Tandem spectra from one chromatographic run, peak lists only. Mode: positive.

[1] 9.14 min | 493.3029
107.086 = 37; 111.114 = 42; 115.953 = 38; 161.109 = 39; 178.107 = 42; 181.089 = 38; 189.090 = 42; 204.180 = 41; 208.110 = 42; 209.072 = 38;
219.131 = 37; 237.146 = 52; 240.097 = 46; 262.922 = 44; 301.248 = 38; 307.320 = 38; 321.099 = 38; 354.906 = 45; 355.255 = 50; 361.252 = 52;
417.311 = 47; 432.386 = 49; 434.295 = 38; 456.196 = 40; 468.796 = 46; 491.280 = 100; 491.311 = 40; 491.397 = 56

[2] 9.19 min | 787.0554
163.133 = 35; 184.071 = 35; 215.136 = 37; 243.943 = 37; 244.166 = 71; 247.098 = 38; 281.169 = 34; 302.198 = 37; 303.716 = 34; 331.176 = 35;
332.191 = 68; 333.248 = 33; 335.237 = 34; 336.161 = 33; 376.244 = 31; 399.214 = 34; 413.272 = 31; 420.348 = 32; 465.247 = 32; 472.351 = 40;
477.313 = 100; 505.844 = 39; 518.306 = 31; 547.436 = 31; 593.451 = 32; 716.706 = 38; 783.190 = 38; 783.697 = 33

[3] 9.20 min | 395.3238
95.086 = 20; 107.083 = 20; 109.098 = 26; 111.043 = 24; 121.099 = 20; 123.116 = 20; 125.061 = 55; 126.066 = 20; 133.096 = 21; 135.045 = 27;
149.133 = 22; 151.155 = 32; 153.054 = 100; 154.057 = 24; 167.033 = 27; 171.061 = 27; 178.998 = 27; 180.056 = 29; 227.022 = 24; 248.054 = 26;
255.131 = 25; 292.258 = 28; 310.348 = 28; 322.248 = 25; 363.319 = 24; 379.318 = 22; 393.194 = 35; 395.323 = 21

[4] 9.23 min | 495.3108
99.043 = 60; 109.099 = 64; 117.088 = 67; 130.000 = 60; 133.105 = 56; 147.079 = 56; 158.966 = 96; 173.133 = 57; 175.034 = 56; 177.125 = 56;
179.075 = 65; 181.118 = 64; 205.008 = 57; 220.931 = 100; 223.167 = 54; 247.167 = 65; 261.243 = 60; 262.209 = 67; 284.897 = 54; 313.130 = 69;
345.212 = 56; 378.285 = 78; 385.191 = 56; 417.364 = 64; 419.378 = 62; 477.249 = 62; 478.467 = 57; 493.412 = 61

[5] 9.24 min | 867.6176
184.071 = 6; 239.130 = 4; 290.003 = 5; 313.029 = 4; 378.854 = 4; 389.335 = 4; 391.283 = 16; 392.281 = 8; 393.294 = 6; 413.269 = 9;
429.526 = 5; 473.209 = 4; 473.370 = 4; 474.354 = 20; 475.363 = 22; 476.389 = 4; 477.316 = 100; 478.322 = 40; 479.327 = 12; 480.335 = 4;
482.524 = 12; 495.304 = 17; 496.306 = 18; 497.357 = 6; 793.590 = 5; 796.554 = 4; 809.531 = 5; 865.609 = 4

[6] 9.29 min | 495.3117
109.100 = 45; 123.048 = 100; 127.115 = 49; 137.051 = 45; 139.112 = 50; 158.967 = 68; 163.114 = 51; 164.154 = 47; 165.084 = 60; 166.124 = 58;
168.077 = 60; 187.098 = 57; 193.154 = 58; 193.198 = 57; 207.060 = 49; 237.146 = 98; 296.126 = 48; 312.256 = 58; 332.959 = 59; 337.207 = 47;
342.700 = 60; 433.401 = 51; 435.218 = 48; 454.778 = 52; 481.207 = 50; 492.339 = 61; 492.376 = 65; 493.374 = 51

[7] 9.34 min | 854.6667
100.084 = 8; 136.109 = 6; 217.103 = 6; 224.058 = 6; 226.981 = 7; 248.133 = 7; 263.135 = 7; 265.186 = 6; 335.258 = 6; 391.276 = 7;
391.312 = 8; 391.353 = 6; 418.167 = 9; 433.190 = 7; 438.492 = 7; 449.294 = 6; 482.529 = 20; 482.876 = 7; 483.533 = 10; 486.357 = 100;
487.360 = 17; 488.369 = 7; 517.424 = 7; 572.400 = 12; 790.562 = 6; 851.513 = 9; 851.679 = 6; 852.595 = 7

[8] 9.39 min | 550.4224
102.005 = 10; 124.123 = 10; 149.068 = 10; 176.142 = 9; 187.166 = 10; 202.123 = 21; 220.130 = 26; 221.128 = 10; 225.124 = 13; 230.117 = 21;
233.148 = 9; 248.127 = 100; 249.132 = 11; 266.139 = 51; 309.161 = 10; 338.244 = 12; 355.258 = 16; 374.224 = 11; 392.365 = 10; 427.319 = 10;
467.378 = 18; 486.353 = 37; 511.286 = 29; 512.297 = 13; 547.378 = 12; 547.430 = 12; 548.346 = 11; 548.469 = 11

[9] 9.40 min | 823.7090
157.105 = 4; 179.115 = 3; 226.960 = 3; 255.119 = 6; 301.175 = 4; 333.209 = 3; 360.228 = 3; 406.185 = 4; 412.414 = 3; 424.977 = 3;
433.246 = 5; 444.404 = 3; 461.747 = 4; 464.171 = 4; 482.529 = 27; 483.528 = 18; 483.978 = 4; 484.533 = 11; 486.131 = 4; 486.356 = 100;
487.360 = 34; 487.415 = 5; 488.358 = 6; 489.316 = 9; 489.370 = 4; 490.297 = 3; 510.567 = 5; 580.812 = 3

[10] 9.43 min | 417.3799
97.100 = 77; 110.032 = 58; 115.076 = 63; 132.012 = 60; 135.043 = 68; 171.114 = 60; 177.092 = 65; 189.164 = 73; 207.094 = 55; 215.069 = 65;
221.058 = 100; 261.167 = 97; 265.172 = 58; 294.129 = 66; 295.260 = 55; 301.064 = 63; 303.154 = 76; 319.268 = 55; 345.235 = 66; 364.235 = 61;
371.196 = 66; 399.274 = 65; 401.301 = 61; 414.457 = 79; 415.166 = 60; 415.270 = 98; 415.361 = 68; 417.379 = 56

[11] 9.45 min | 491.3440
108.079 = 19; 119.086 = 18; 121.106 = 18; 147.089 = 20; 149.060 = 16; 150.087 = 15; 155.110 = 19; 162.133 = 16; 193.082 = 17; 218.924 = 15;
235.103 = 15; 249.143 = 18; 267.215 = 20; 273.162 = 16; 307.155 = 16; 314.249 = 18; 363.259 = 17; 379.208 = 100; 379.249 = 17; 380.262 = 16;
401.313 = 19; 417.371 = 16; 473.393 = 15; 478.466 = 16; 488.420 = 19; 489.326 = 44; 489.385 = 28; 489.429 = 26

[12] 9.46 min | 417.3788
99.045 = 39; 150.984 = 71; 157.102 = 42; 164.040 = 54; 169.043 = 54; 171.060 = 46; 177.083 = 42; 185.061 = 58; 193.093 = 68; 202.987 = 44;
235.130 = 54; 249.190 = 53; 261.153 = 56; 265.127 = 53; 286.216 = 57; 301.175 = 100; 327.219 = 44; 331.300 = 40; 344.921 = 44; 345.202 = 40;
348.723 = 40; 361.240 = 42; 363.163 = 51; 371.238 = 43; 387.237 = 56; 401.197 = 44; 401.313 = 49; 415.303 = 75

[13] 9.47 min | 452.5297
46.074 = 49; 114.092 = 51; 123.039 = 52; 123.114 = 58; 137.130 = 58; 149.136 = 52; 151.150 = 52; 179.105 = 49; 181.084 = 100; 197.219 = 52;
203.913 = 47; 215.124 = 59; 224.758 = 71; 232.125 = 49; 242.284 = 47; 249.105 = 48; 251.131 = 56; 254.099 = 54; 265.114 = 48; 279.162 = 53;
280.078 = 53; 303.293 = 47; 305.136 = 57; 315.195 = 53; 362.338 = 47; 383.720 = 51; 420.369 = 73; 433.260 = 52

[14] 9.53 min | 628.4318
175.132 = 20; 179.099 = 24; 218.919 = 23; 279.199 = 23; 283.184 = 20; 291.232 = 22; 296.188 = 24; 305.188 = 20; 311.219 = 25; 320.155 = 20;
322.165 = 41; 323.172 = 59; 324.181 = 24; 332.189 = 23; 351.211 = 28; 352.735 = 31; 371.323 = 23; 425.502 = 21; 480.294 = 23; 568.388 = 21;
569.407 = 21; 570.507 = 21; 581.422 = 23; 585.402 = 22; 626.447 = 22; 626.534 = 32; 626.925 = 21; 628.426 = 100

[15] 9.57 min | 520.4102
121.060 = 7; 127.076 = 6; 133.093 = 7; 142.936 = 10; 148.968 = 7; 149.098 = 10; 153.095 = 7; 163.114 = 15; 181.119 = 7; 191.107 = 14;
209.116 = 11; 210.112 = 7; 232.133 = 23; 237.111 = 11; 250.145 = 100; 251.148 = 16; 277.183 = 7; 278.139 = 18; 296.152 = 26; 297.148 = 13;
331.188 = 7; 408.272 = 20; 517.350 = 8; 517.379 = 12; 517.457 = 18; 518.366 = 10; 518.483 = 7; 518.829 = 7

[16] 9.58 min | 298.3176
95.087 = 72; 107.089 = 44; 126.129 = 43; 133.103 = 48; 135.117 = 100; 137.100 = 34; 153.055 = 68; 170.987 = 20; 173.094 = 29; 174.135 = 31;
175.032 = 55; 185.118 = 50; 191.997 = 51; 239.253 = 45; 296.195 = 45; 296.232 = 40

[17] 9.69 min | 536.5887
121.106 = 40; 175.147 = 32; 177.163 = 35; 179.145 = 36; 193.198 = 38; 223.133 = 38; 235.088 = 37; 254.291 = 79; 255.287 = 46; 268.300 = 52;
277.058 = 35; 282.316 = 100; 284.296 = 34; 379.789 = 41; 391.191 = 35; 394.442 = 33; 399.235 = 41; 405.230 = 33; 492.552 = 70; 493.548 = 36;
499.375 = 35; 500.751 = 40; 502.440 = 38; 506.557 = 33; 517.472 = 33; 521.579 = 50; 522.598 = 32; 534.368 = 33

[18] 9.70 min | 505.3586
125.129 = 23; 137.133 = 25; 141.057 = 25; 150.136 = 28; 153.055 = 23; 170.054 = 24; 181.124 = 26; 241.104 = 24; 263.119 = 26; 337.227 = 25;
372.159 = 24; 377.268 = 27; 391.211 = 27; 393.229 = 100; 395.241 = 86; 395.305 = 29; 399.249 = 26; 399.354 = 29; 400.756 = 23; 432.357 = 22;
461.020 = 24; 485.408 = 28; 490.405 = 23; 502.401 = 38; 502.752 = 25; 503.288 = 32; 503.346 = 56; 503.405 = 66

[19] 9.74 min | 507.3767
119.089 = 14; 123.083 = 15; 135.118 = 15; 165.092 = 13; 207.055 = 15; 220.941 = 14; 226.951 = 14; 228.236 = 13; 237.821 = 17; 249.028 = 17;
254.285 = 47; 259.163 = 25; 259.304 = 15; 282.161 = 17; 282.316 = 22; 304.887 = 16; 319.184 = 16; 322.178 = 14; 371.178 = 14; 393.230 = 28;
395.244 = 15; 473.303 = 15; 492.550 = 17; 493.552 = 27; 505.278 = 21; 505.337 = 100; 505.427 = 22; 505.498 = 14

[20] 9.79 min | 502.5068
123.046 = 25; 125.024 = 49; 155.068 = 25; 164.081 = 26; 165.169 = 31; 172.111 = 27; 179.065 = 29; 186.092 = 27; 187.070 = 24; 198.218 = 27;
233.148 = 30; 260.127 = 29; 296.363 = 34; 303.224 = 26; 333.270 = 29; 340.945 = 33; 372.257 = 55; 373.253 = 35; 390.267 = 80; 391.281 = 47;
393.231 = 100; 403.298 = 34; 413.219 = 26; 444.296 = 27; 449.272 = 26; 486.390 = 31; 500.355 = 26; 500.525 = 37

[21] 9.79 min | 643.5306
109.101 = 21; 123.048 = 14; 165.089 = 13; 226.950 = 21; 235.091 = 14; 255.240 = 16; 262.253 = 24; 263.238 = 14; 283.251 = 13; 303.245 = 14;
319.191 = 14; 347.276 = 13; 405.355 = 14; 498.420 = 16; 500.485 = 100; 501.483 = 22; 501.536 = 16; 518.489 = 88; 518.546 = 18; 520.502 = 14;
532.243 = 15; 542.351 = 15; 555.513 = 19; 608.902 = 13; 641.446 = 25; 641.546 = 27; 641.942 = 23; 643.522 = 41

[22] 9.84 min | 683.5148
123.103 = 12; 226.947 = 23; 259.239 = 17; 265.111 = 20; 274.196 = 14; 279.092 = 14; 291.150 = 15; 294.293 = 13; 306.132 = 25; 308.149 = 24;
309.175 = 16; 310.147 = 14; 335.221 = 33; 364.885 = 13; 400.325 = 14; 407.903 = 14; 430.297 = 34; 438.316 = 15; 519.165 = 13; 519.365 = 100;
520.364 = 42; 601.425 = 14; 625.486 = 12; 626.444 = 18; 628.448 = 15; 643.285 = 15; 680.472 = 14; 681.477 = 26

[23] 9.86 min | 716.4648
123.043 = 42; 170.085 = 36; 202.110 = 38; 207.112 = 34; 211.072 = 52; 226.957 = 53; 228.085 = 35; 237.106 = 78; 279.151 = 36; 284.821 = 37;
323.149 = 38; 365.196 = 74; 380.747 = 34; 391.284 = 100; 405.347 = 35; 421.257 = 55; 466.533 = 61; 471.221 = 40; 519.360 = 46; 587.518 = 42;
629.424 = 40; 657.423 = 38; 658.461 = 40; 712.494 = 42; 712.935 = 42; 713.538 = 46; 713.639 = 35; 714.520 = 51

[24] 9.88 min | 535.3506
139.075 = 55; 153.131 = 40; 193.085 = 38; 195.139 = 58; 219.176 = 37; 221.145 = 34; 254.277 = 39; 265.181 = 64; 268.199 = 33; 282.317 = 79;
284.200 = 33; 285.217 = 40; 321.270 = 37; 419.203 = 34; 431.344 = 34; 447.371 = 50; 464.373 = 33; 474.367 = 44; 492.548 = 100; 492.577 = 79;
493.555 = 74; 493.593 = 33; 496.271 = 34; 520.583 = 50; 532.835 = 34; 533.331 = 70; 533.375 = 69; 533.602 = 34

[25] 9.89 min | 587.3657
108.079 = 4; 124.096 = 5; 241.073 = 5; 271.150 = 5; 277.133 = 4; 352.223 = 5; 394.714 = 4; 407.238 = 11; 408.254 = 4; 421.264 = 4;
455.321 = 5; 457.382 = 4; 489.426 = 8; 517.501 = 4; 519.246 = 5; 519.366 = 100; 520.368 = 57; 520.462 = 5; 521.380 = 9; 528.450 = 4;
530.407 = 5; 570.460 = 4; 581.964 = 4; 583.900 = 12; 584.386 = 5; 585.395 = 7; 585.478 = 19; 585.850 = 5

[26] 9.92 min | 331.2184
107.088 = 64; 129.984 = 88; 139.118 = 72; 175.108 = 71; 198.137 = 60; 227.025 = 64; 266.039 = 33; 271.084 = 55; 316.207 = 90; 329.197 = 100;
329.278 = 71

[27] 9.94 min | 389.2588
107.084 = 49; 124.079 = 47; 134.097 = 55; 144.092 = 59; 167.069 = 49; 193.088 = 50; 204.081 = 46; 219.033 = 55; 219.066 = 46; 220.107 = 60;
233.075 = 46; 234.091 = 51; 249.115 = 54; 256.125 = 51; 273.160 = 52; 276.072 = 52; 277.118 = 46; 279.958 = 54; 290.193 = 65; 323.150 = 47;
333.183 = 47; 341.191 = 51; 341.224 = 66; 343.193 = 46; 347.209 = 45; 373.186 = 62; 387.197 = 100; 387.237 = 100

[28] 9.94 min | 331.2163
119.093 = 90; 138.971 = 47; 173.115 = 73; 177.123 = 90; 207.120 = 82; 233.081 = 49; 240.263 = 69; 273.163 = 59; 290.207 = 61; 302.112 = 39;
302.676 = 75; 306.762 = 100; 311.124 = 71; 311.149 = 37; 329.217 = 65

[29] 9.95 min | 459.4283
107.041 = 57; 109.062 = 53; 109.101 = 61; 123.085 = 58; 125.096 = 51; 132.988 = 51; 134.985 = 77; 185.080 = 52; 189.082 = 51; 192.080 = 49;
237.106 = 58; 238.116 = 70; 244.102 = 56; 255.161 = 53; 258.283 = 52; 263.196 = 55; 322.285 = 68; 331.279 = 55; 334.285 = 52; 347.180 = 52;
374.321 = 73; 392.255 = 57; 406.703 = 52; 411.162 = 56; 445.912 = 55; 457.305 = 55; 457.335 = 90; 457.398 = 100

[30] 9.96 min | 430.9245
90.981 = 13; 134.074 = 19; 147.121 = 16; 149.019 = 15; 150.095 = 15; 158.964 = 97; 172.113 = 17; 179.115 = 17; 195.146 = 14; 222.125 = 17;
226.950 = 100; 245.173 = 14; 249.121 = 14; 259.195 = 15; 291.184 = 15; 294.946 = 16; 319.963 = 15; 341.239 = 13; 345.295 = 14; 371.230 = 15;
373.205 = 17; 373.313 = 23; 391.176 = 15; 391.373 = 14; 414.373 = 15; 429.300 = 36; 429.310 = 35; 429.378 = 14

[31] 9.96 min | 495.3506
109.064 = 17; 123.041 = 21; 138.099 = 19; 139.081 = 14; 142.950 = 20; 151.077 = 20; 158.966 = 32; 171.081 = 16; 181.050 = 52; 240.913 = 20;
242.286 = 15; 253.105 = 17; 254.285 = 18; 270.335 = 20; 273.904 = 14; 278.259 = 16; 280.915 = 15; 289.143 = 18; 331.283 = 15; 352.428 = 15;
383.218 = 27; 383.280 = 15; 384.233 = 20; 492.558 = 25; 493.235 = 20; 493.289 = 22; 493.543 = 39; 495.343 = 100

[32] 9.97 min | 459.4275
135.114 = 54; 149.090 = 53; 156.988 = 49; 185.081 = 53; 193.085 = 58; 194.088 = 47; 272.161 = 47; 273.170 = 49; 275.088 = 58; 291.199 = 58;
317.278 = 71; 333.275 = 53; 356.228 = 66; 373.160 = 59; 373.229 = 55; 383.219 = 53; 390.241 = 70; 400.339 = 63; 401.235 = 49; 403.308 = 51;
416.300 = 50; 416.372 = 70; 427.250 = 55; 444.359 = 49; 457.284 = 100; 457.300 = 87; 457.340 = 64; 457.398 = 99

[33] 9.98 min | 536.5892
109.100 = 32; 140.114 = 19; 173.133 = 19; 177.163 = 18; 191.182 = 20; 205.166 = 19; 233.191 = 24; 254.285 = 22; 265.182 = 29; 282.310 = 40;
284.296 = 34; 293.206 = 20; 325.035 = 19; 362.203 = 21; 368.415 = 22; 378.306 = 26; 423.269 = 19; 459.387 = 20; 464.310 = 19; 473.389 = 21;
475.371 = 19; 492.552 = 100; 493.548 = 45; 517.276 = 19; 520.541 = 39; 533.374 = 62; 533.414 = 19; 534.381 = 27

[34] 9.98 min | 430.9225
109.102 = 29; 111.079 = 14; 123.086 = 14; 149.020 = 14; 149.966 = 17; 153.092 = 15; 158.964 = 100; 165.034 = 13; 226.953 = 46; 240.138 = 14;
261.153 = 16; 264.050 = 14; 265.141 = 15; 270.827 = 15; 273.170 = 15; 283.151 = 14; 291.158 = 12; 296.158 = 15; 317.235 = 15; 331.236 = 18;
332.171 = 13; 362.245 = 13; 369.225 = 14; 371.290 = 16; 373.253 = 14; 429.170 = 21; 429.264 = 32; 429.368 = 12

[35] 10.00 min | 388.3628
121.969 = 75; 137.093 = 67; 160.121 = 59; 185.116 = 78; 186.016 = 57; 193.127 = 51; 195.134 = 76; 223.103 = 96; 231.105 = 73; 243.059 = 57;
244.261 = 61; 250.128 = 71; 253.187 = 61; 282.318 = 75; 287.144 = 51; 291.151 = 88; 292.181 = 55; 318.203 = 82; 319.259 = 49; 323.236 = 51;
326.184 = 75; 328.024 = 49; 333.173 = 100; 341.199 = 51; 342.826 = 55; 345.288 = 90; 346.225 = 82; 386.230 = 69

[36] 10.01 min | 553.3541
125.136 = 11; 158.964 = 8; 164.030 = 8; 165.128 = 8; 178.169 = 9; 207.106 = 9; 211.142 = 9; 213.005 = 8; 215.127 = 10; 221.148 = 10;
226.948 = 17; 238.110 = 9; 268.294 = 9; 286.311 = 8; 307.191 = 8; 312.302 = 9; 335.185 = 9; 415.371 = 10; 435.218 = 8; 442.220 = 15;
497.278 = 100; 498.279 = 30; 499.272 = 11; 516.308 = 9; 518.839 = 13; 522.067 = 9; 550.630 = 12; 551.360 = 36

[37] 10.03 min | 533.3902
53.049 = 53; 89.004 = 61; 111.116 = 55; 123.125 = 65; 130.159 = 57; 165.084 = 53; 172.892 = 68; 191.177 = 66; 197.082 = 58; 201.171 = 93;
219.176 = 60; 265.143 = 67; 265.172 = 68; 295.126 = 64; 311.187 = 60; 351.207 = 55; 356.200 = 56; 385.226 = 58; 405.246 = 56; 421.253 = 100;
421.292 = 76; 446.386 = 60; 530.435 = 70; 531.275 = 58; 531.345 = 99; 531.433 = 80; 531.469 = 76; 531.504 = 55

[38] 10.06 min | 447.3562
107.086 = 25; 107.969 = 25; 109.103 = 34; 111.043 = 28; 141.015 = 23; 141.083 = 25; 149.022 = 100; 158.966 = 43; 205.117 = 22; 207.100 = 23;
217.079 = 24; 218.871 = 23; 229.099 = 24; 293.815 = 24; 301.175 = 24; 315.174 = 24; 327.882 = 27; 331.170 = 23; 335.218 = 24; 353.220 = 23;
359.302 = 33; 371.944 = 25; 379.292 = 29; 444.194 = 26; 445.244 = 48; 445.287 = 88; 445.316 = 72; 445.365 = 28

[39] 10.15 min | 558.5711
158.964 = 100; 159.974 = 31; 197.100 = 42; 216.926 = 55; 218.920 = 37; 226.961 = 40; 227.122 = 32; 243.130 = 32; 288.126 = 30; 291.240 = 30;
300.889 = 33; 317.196 = 35; 349.164 = 41; 353.196 = 32; 360.214 = 35; 427.378 = 45; 431.242 = 40; 457.814 = 39; 472.420 = 33; 477.465 = 31;
487.379 = 32; 492.339 = 32; 499.368 = 49; 537.602 = 32; 555.378 = 63; 555.474 = 92; 556.480 = 43; 556.689 = 38

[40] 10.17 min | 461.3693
90.977 = 26; 107.090 = 33; 111.004 = 26; 123.089 = 33; 134.039 = 26; 139.023 = 26; 149.022 = 40; 191.014 = 29; 223.094 = 43; 250.204 = 31;
277.148 = 27; 280.808 = 36; 282.060 = 28; 291.181 = 31; 303.196 = 28; 325.164 = 26; 335.218 = 26; 345.218 = 30; 345.284 = 26; 349.234 = 34;
350.034 = 35; 395.281 = 40; 402.404 = 27; 458.252 = 30; 458.475 = 54; 459.273 = 59; 459.334 = 67; 459.416 = 100

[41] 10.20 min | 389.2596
95.046 = 67; 107.018 = 59; 123.038 = 73; 149.017 = 57; 167.090 = 61; 167.108 = 63; 185.881 = 53; 218.868 = 64; 221.118 = 66; 223.093 = 63;
235.140 = 51; 238.155 = 51; 251.047 = 51; 279.219 = 53; 288.159 = 61; 295.191 = 57; 319.055 = 59; 321.791 = 57; 327.158 = 54; 331.047 = 63;
331.201 = 57; 332.217 = 81; 335.297 = 74; 341.183 = 51; 345.249 = 84; 373.185 = 53; 387.194 = 90; 387.246 = 100

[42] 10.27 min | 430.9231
91.053 = 22; 116.063 = 22; 137.137 = 25; 147.038 = 22; 158.898 = 25; 158.962 = 100; 164.004 = 28; 165.091 = 24; 176.974 = 22; 189.166 = 25;
191.106 = 28; 203.103 = 36; 208.951 = 24; 226.954 = 60; 227.016 = 23; 237.115 = 28; 257.154 = 28; 295.047 = 23; 303.150 = 47; 329.196 = 40;
333.201 = 22; 358.216 = 24; 375.252 = 24; 389.256 = 23; 415.291 = 26; 429.182 = 21; 429.243 = 39; 429.320 = 24

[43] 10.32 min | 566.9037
95.091 = 15; 119.084 = 17; 137.128 = 19; 143.088 = 17; 158.963 = 46; 161.099 = 19; 226.952 = 100; 227.963 = 22; 248.054 = 15; 251.262 = 17;
262.253 = 68; 263.261 = 24; 264.256 = 16; 267.259 = 18; 280.257 = 49; 282.277 = 15; 295.113 = 17; 323.157 = 15; 364.228 = 19; 404.318 = 17;
482.477 = 15; 498.471 = 19; 499.472 = 19; 501.379 = 16; 563.307 = 15; 563.373 = 20; 564.380 = 33; 565.366 = 31

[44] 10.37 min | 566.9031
78.058 = 13; 113.062 = 14; 115.075 = 18; 123.043 = 13; 155.109 = 17; 158.966 = 42; 163.001 = 16; 206.763 = 13; 226.919 = 14; 226.952 = 100;
245.155 = 14; 262.251 = 23; 266.248 = 13; 268.311 = 15; 282.316 = 13; 283.115 = 17; 297.138 = 15; 298.024 = 13; 334.166 = 15; 364.332 = 14;
407.142 = 16; 433.403 = 14; 445.254 = 14; 524.358 = 14; 563.375 = 17; 564.382 = 20; 564.409 = 28; 565.336 = 35

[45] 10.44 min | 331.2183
93.073 = 100; 108.062 = 32; 123.076 = 66; 137.095 = 36; 149.099 = 66; 155.078 = 75; 175.105 = 55; 176.033 = 26; 176.983 = 72; 194.978 = 89;
220.104 = 66; 226.082 = 62; 232.202 = 81; 239.075 = 60; 275.123 = 45; 289.153 = 64; 302.157 = 55; 312.171 = 55; 313.188 = 25; 322.202 = 83;
329.181 = 66

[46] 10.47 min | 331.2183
96.083 = 10; 109.105 = 100; 131.067 = 42; 161.134 = 61; 188.141 = 59; 199.875 = 54; 202.112 = 42; 212.229 = 41; 215.054 = 51; 217.105 = 73;
225.113 = 88; 261.130 = 49; 267.140 = 61; 314.252 = 53; 316.196 = 80; 327.936 = 24; 329.151 = 64; 329.180 = 56

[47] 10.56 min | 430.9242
90.977 = 22; 118.120 = 18; 123.041 = 21; 137.091 = 22; 142.936 = 24; 151.145 = 21; 158.963 = 100; 159.967 = 22; 215.022 = 20; 217.158 = 18;
226.950 = 23; 228.996 = 24; 237.144 = 21; 268.179 = 24; 275.153 = 20; 277.138 = 25; 301.082 = 20; 315.330 = 18; 317.145 = 22; 321.199 = 20;
340.272 = 19; 343.186 = 19; 373.278 = 19; 387.190 = 25; 387.232 = 18; 397.273 = 18; 429.279 = 19; 429.325 = 38

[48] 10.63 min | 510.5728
137.054 = 33; 175.145 = 33; 179.086 = 44; 241.046 = 34; 242.925 = 33; 254.284 = 56; 258.283 = 40; 261.153 = 40; 268.300 = 63; 283.318 = 37;
286.312 = 55; 289.238 = 44; 296.328 = 47; 297.340 = 42; 317.210 = 35; 350.846 = 36; 371.165 = 50; 395.815 = 40; 413.429 = 34; 444.377 = 39;
492.193 = 47; 492.548 = 72; 493.550 = 34; 507.329 = 89; 507.572 = 34; 508.284 = 37; 508.329 = 100; 508.551 = 75

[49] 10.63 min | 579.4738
124.121 = 17; 137.133 = 17; 151.079 = 17; 158.964 = 23; 193.079 = 16; 207.174 = 29; 223.088 = 19; 225.075 = 58; 247.732 = 17; 253.210 = 17;
268.307 = 16; 277.221 = 18; 277.274 = 18; 282.315 = 18; 373.182 = 19; 382.268 = 17; 405.291 = 24; 461.299 = 20; 512.313 = 17; 512.457 = 17;
517.428 = 37; 518.424 = 23; 520.590 = 25; 527.506 = 17; 576.429 = 29; 577.341 = 27; 577.376 = 44; 577.442 = 100

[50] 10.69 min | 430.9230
90.982 = 13; 99.042 = 11; 113.098 = 14; 147.037 = 11; 158.965 = 100; 160.103 = 13; 161.024 = 12; 183.102 = 11; 184.890 = 12; 195.104 = 12;
219.099 = 11; 219.149 = 13; 226.953 = 12; 237.106 = 13; 277.079 = 14; 291.219 = 13; 297.114 = 12; 303.198 = 15; 329.204 = 14; 333.203 = 17;
343.272 = 12; 345.203 = 13; 349.227 = 11; 371.167 = 12; 373.185 = 11; 373.305 = 14; 384.295 = 11; 429.210 = 13

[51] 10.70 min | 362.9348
90.975 = 28; 104.973 = 14; 120.866 = 12; 158.966 = 100; 161.122 = 12; 163.109 = 13; 178.169 = 18; 179.100 = 15; 193.102 = 16; 195.099 = 13;
211.096 = 14; 213.075 = 11; 219.111 = 14; 223.088 = 13; 226.951 = 36; 261.123 = 13; 261.151 = 16; 268.940 = 13; 301.176 = 12; 302.182 = 12;
303.155 = 18; 305.256 = 13; 322.103 = 13; 329.283 = 14; 360.221 = 13; 361.175 = 13; 361.229 = 60; 361.272 = 81

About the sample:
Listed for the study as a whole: Acropora, Porites
MS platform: maXis
Sample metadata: setting: Flint island; material: coral or algae tissue disc; transect sample: C; extract: 70% methanol; method: maXis qTOF positive mode
Dataset: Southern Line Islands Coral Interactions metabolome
